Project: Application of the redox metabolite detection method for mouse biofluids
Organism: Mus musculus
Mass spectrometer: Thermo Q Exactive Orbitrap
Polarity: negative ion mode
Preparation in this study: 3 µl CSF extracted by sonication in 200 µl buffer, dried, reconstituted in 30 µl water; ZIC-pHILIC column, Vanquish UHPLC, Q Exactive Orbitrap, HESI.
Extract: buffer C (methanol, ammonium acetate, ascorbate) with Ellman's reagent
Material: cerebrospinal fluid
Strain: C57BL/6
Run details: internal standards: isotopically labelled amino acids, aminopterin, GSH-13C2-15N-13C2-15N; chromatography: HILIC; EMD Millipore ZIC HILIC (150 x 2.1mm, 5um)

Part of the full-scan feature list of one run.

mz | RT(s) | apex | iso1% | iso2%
458.911 | 343 | 2.4e5 | 20 | -
153.993 | 343 | 2.2e5 | - | -
277.997 | 343 | 2.2e5 | - | -
222.983 | 343 | 1.4e5 | - | -
365.977 | 343 | 1.2e5 | - | -
228.952 | 343 | 1.1e5 | - | -
199.991 | 343 | 9.9e4 | - | -
306.968 | 343 | 8.7e4 | - | -
229.959 | 343 | 8.5e4 | - | -
217.036 | 343 | 8.2e4 | - | -
179.989 | 343 | 8.1e4 | - | -
422.998 | 343 | 7.7e4 | - | -
122.025 | 343 | 7.6e4 | - | -
456.941 | 344 | 1.1e5 | - | -
595.995 | 344 | 9.9e4 | - | -
856.891 | 344 | 6.3e4 | - | -
340.204 | 344 | 5.8e4 | - | -
114.020 | 346 | 9.5e4 | - | -
213.982 | 346 | 9.3e4 | - | -
196.984 | 346 | 9.2e4 | - | -
95.980 | 346 | 7.7e4 | - | -
144.111 | 346 | 5.8e4 | - | -
85.030 | 349 | 5.3e5 | - | -
99.009 | 349 | 4.3e5 | - | -
153.992 | 349 | 2.1e5 | - | -
171.104 | 349 | 1.6e5 | - | -
146.025 | 349 | 5.4e4 | - | -
261.996 | 350 | 1.4e5 | - | -
379.007 | 350 | 6.3e4 | - | -
111.009 | 350 | 8.4e5 | - | -
173.009 | 350 | 7.9e5 | - | -
190.036 | 350 | 6.0e5 | - | -
139.990 | 350 | 2.7e5 | - | -
458.910 | 350 | 2.4e5 | - | -
142.999 | 350 | 2.4e5 | - | -
102.020 | 350 | 1.6e5 | - | -
130.015 | 350 | 1.1e5 | - | -
835.908 | 350 | 1.0e5 | - | -
381.970 | 350 | 1.0e5 | - | -
410.960 | 350 | 9.8e4 | - | -
